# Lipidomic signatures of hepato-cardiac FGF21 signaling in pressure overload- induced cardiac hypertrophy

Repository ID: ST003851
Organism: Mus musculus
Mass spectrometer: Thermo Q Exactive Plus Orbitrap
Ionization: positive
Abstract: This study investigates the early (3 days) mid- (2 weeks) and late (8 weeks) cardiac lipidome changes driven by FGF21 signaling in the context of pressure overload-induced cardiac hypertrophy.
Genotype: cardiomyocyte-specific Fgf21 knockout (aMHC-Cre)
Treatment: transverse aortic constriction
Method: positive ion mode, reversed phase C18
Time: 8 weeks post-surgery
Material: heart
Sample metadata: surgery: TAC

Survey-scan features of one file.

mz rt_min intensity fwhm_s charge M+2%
243.186 6.93 4.5e5 9 - -
836.610 6.96 9.1e5 12 - -
162.112 6.96 5.4e5 25 - -
283.213 6.96 5.3e5 23 - -
238.107 6.96 4.6e5 31 - -
218.154 6.96 4.3e5 19 - -
209.176 6.96 4.3e5 21 - -
831.624 6.99 1.1e6 8 - -
164.127 6.99 1.1e6 63 - -
290.186 6.99 4.5e5 34 - -
302.223 7.02 4.9e5 46 - -
304.238 7.06 4.3e5 29 - -
770.511 7.09 1.2e6 15 1 -
692.560 7.09 1.2e6 13 1 -
200.140 7.09 8.1e5 55 - -
938.676 7.09 5.4e5 8 - -
236.187 7.12 9.2e5 61 - -
152.127 7.12 4.5e5 17 - -
860.618 7.15 5.9e5 11 - -
213.124 7.15 5.1e5 28 - -
893.640 7.18 9.9e5 11 - -
173.129 7.18 5.5e5 73 - -
279.182 7.18 5.1e5 13 - -
252.182 7.18 5.0e5 28 - -
285.334 7.18 4.8e5 21 - -
247.192 7.21 9.9e5 61 - -
291.207 7.21 5.8e5 49 - -
220.133 7.21 5.7e5 67 - -
244.202 7.21 5.4e5 38 - -
281.222 7.21 5.0e5 30 - -
216.150 7.21 4.9e5 106 - -
285.181 7.21 4.8e5 12 - -
293.222 7.24 1.0e6 77 - -
292.300 7.24 9.7e5 8 - -
303.218 7.24 6.7e5 75 - -
224.139 7.24 6.5e5 65 - -
235.155 7.24 6.2e5 77 - -
300.207 7.24 5.2e5 42 - -
161.116 7.24 4.5e5 85 - -
396.332 7.24 4.5e5 60 - -
633.525 7.28 1.2e6 8 - -
301.239 7.28 1.1e6 61 - -
225.207 7.28 1.1e6 65 - -
816.720 7.28 9.5e5 61 1 -
267.170 7.28 9.2e5 65 - -
230.150 7.28 7.6e5 61 - -
311.196 7.28 7.6e5 61 - -
179.137 7.28 6.8e5 28 - -
159.092 7.28 6.3e5 30 - -
296.233 7.28 5.8e5 75 - -
250.155 7.28 5.3e5 71 - -
369.428 7.28 5.2e5 79 - -
243.186 7.28 4.8e5 15 - -
218.154 7.28 4.5e5 21 - -
240.207 7.31 1.3e6 65 - -
199.152 7.31 1.3e6 79 - -
207.186 7.31 1.2e6 81 - -
164.118 7.31 1.2e6 65 - -
280.202 7.31 1.2e6 63 - -
227.187 7.31 1.2e6 63 - -
306.218 7.31 1.1e6 63 - -
219.169 7.31 1.0e6 79 - -
274.191 7.31 9.2e5 61 - -
264.171 7.31 9.2e5 63 - -
297.217 7.31 9.0e5 65 - -
277.210 7.31 7.9e5 61 - -
266.198 7.31 7.2e5 67 - -
718.576 7.31 6.8e5 12 - -
281.186 7.31 6.3e5 59 - -
303.254 7.31 6.0e5 63 - -
289.202 7.31 5.5e5 61 - -
154.142 7.31 5.1e5 38 - -
340.394 7.31 4.9e5 32 - -
253.239 7.31 4.5e5 31 - -
186.128 7.31 4.1e5 23 - -
249.171 7.34 1.4e6 79 - -
249.160 7.34 1.3e6 63 - -
253.155 7.34 1.3e6 63 - -
257.205 7.34 1.1e6 61 - -
307.260 7.34 9.1e5 67 - -
258.181 7.34 8.2e5 61 - -
294.265 7.34 6.3e5 29 - -
271.165 7.34 5.2e5 73 - -
259.192 7.34 5.1e5 96 - -
309.228 7.34 5.1e5 61 - -
255.182 7.34 5.0e5 47 - -
186.124 7.37 1.1e6 42 - -
814.560 7.37 6.3e5 9 - -
232.145 7.37 5.7e5 63 - -
320.233 7.37 5.5e5 28 - -
321.254 7.37 5.3e5 13 - -
266.139 7.37 5.3e5 59 - -
280.166 7.37 5.2e5 17 - -
276.171 7.37 4.9e5 28 - -
261.242 7.37 4.9e5 62 - -
255.170 7.41 1.4e6 65 - -
233.184 7.41 1.3e6 77 - -
165.102 7.41 1.2e6 65 - -
246.160 7.41 1.2e6 79 - -
308.233 7.41 1.1e6 65 - -
296.222 7.41 1.1e6 81 - -
226.155 7.41 1.0e6 63 - -
296.197 7.41 9.5e5 61 - -
260.176 7.41 9.0e5 65 - -
271.202 7.41 5.9e5 77 - -
238.144 7.41 5.4e5 73 - -
197.202 7.41 4.8e5 9 - -
223.155 7.41 4.7e5 15 - -
309.217 7.41 4.4e5 17 - -
193.097 7.41 4.2e5 17 - -
291.218 7.43 1.4e6 63 - -
195.186 7.43 1.3e6 63 - -
245.165 7.43 1.2e6 65 - -
254.223 7.43 1.1e6 59 - -
192.138 7.43 1.0e6 81 - -
298.249 7.43 6.9e5 67 - -
190.159 7.43 6.1e5 79 - -
183.121 7.43 5.4e5 73 - -
269.176 7.43 5.4e5 75 - -
213.168 7.43 4.9e5 40 - -
177.124 7.46 1.3e6 59 - -
231.186 7.46 1.2e6 63 - -
244.166 7.46 8.2e5 61 - -
157.170 7.46 5.6e5 75 - -
152.144 7.46 5.2e5 25 - -
209.176 7.46 4.7e5 27 - -
319.249 7.46 4.1e5 15 - -
238.163 7.50 1.3e6 67 - -
196.170 7.50 1.2e6 65 - -
265.191 7.50 1.2e6 77 - -
234.197 7.50 1.1e6 77 - -
233.176 7.50 1.1e6 67 - -
196.153 7.50 8.6e5 23 - -
210.168 7.50 8.5e5 81 - -
250.211 7.50 6.8e5 104 - -
591.536 7.50 5.7e5 8 - -
314.223 7.50 5.6e5 98 - -
277.155 7.50 5.6e5 46 - -
220.153 7.50 5.4e5 98 - -
283.213 7.50 5.4e5 29 - -
185.201 7.50 5.1e5 15 - -
291.254 7.50 5.0e5 28 - -
207.113 7.50 4.6e5 24 - -
208.153 7.50 4.5e5 32 - -
294.181 7.50 4.4e5 30 - -
239.158 7.50 4.1e5 17 - -
241.155 7.53 8.5e5 63 - -
297.181 7.53 8.2e5 57 - -
245.194 7.53 4.9e5 33 - -
798.604 7.59 1.3e6 8 - -
857.586 7.59 9.2e5 26 - -
385.274 7.59 9.1e5 12 - -
820.625 7.63 1.1e6 8 1 -
208.771 7.66 9.1e5 10 - -
226.120 7.66 7.5e5 12 - -
166.063 7.69 7.2e5 8 - -
1055.755 7.72 3.9e5 12 - -
235.192 7.76 1.4e6 12 - -
1069.771 7.76 3.3e5 10 - -
1484.106 7.79 1.0e6 8 1 -
865.644 7.79 5.4e5 10 - -
1061.765 7.79 4.6e5 14 - -
780.555 7.83 1.1e6 8 1 -
266.139 7.83 4.0e5 25 - -
187.123 7.83 3.7e5 16 - -
788.762 7.86 1.0e6 10 - -
162.112 7.86 4.8e5 35 - -
320.233 7.86 4.3e5 21 - -
209.184 7.86 3.7e5 12 - -
267.254 7.89 1.3e6 31 - -
279.207 7.89 1.3e6 31 - -
756.552 7.89 1.3e6 12 - -
806.607 7.89 1.1e6 14 - -
192.138 7.89 1.0e6 29 - -
271.221 7.89 5.3e5 27 - -
207.161 7.89 5.1e5 27 - -
292.238 7.89 4.6e5 21 - -
170.165 7.89 4.4e5 21 - -
250.155 7.89 4.3e5 23 - -
322.213 7.89 4.1e5 15 - -
702.624 7.89 4.0e5 43 - -
304.250 7.92 1.2e6 31 - -
252.123 7.92 1.2e6 31 - -
238.163 7.92 1.2e6 31 - -
229.155 7.92 1.2e6 29 - -
195.186 7.92 1.1e6 29 - -
167.126 7.92 9.8e5 29 - -
682.542 7.92 8.7e5 8 - -
224.212 7.92 5.6e5 29 - -
251.212 7.92 5.4e5 25 - -
295.213 7.92 5.1e5 25 - -
193.145 7.92 4.7e5 35 - -
314.223 7.92 4.3e5 11 - -
269.197 7.92 4.3e5 10 - -
285.334 7.92 4.2e5 31 - -
163.087 7.92 4.1e5 23 - -
261.215 7.92 4.0e5 17 - -
277.155 7.92 3.9e5 12 - -
222.197 7.96 1.3e6 31 - -
306.229 7.96 1.2e6 31 - -
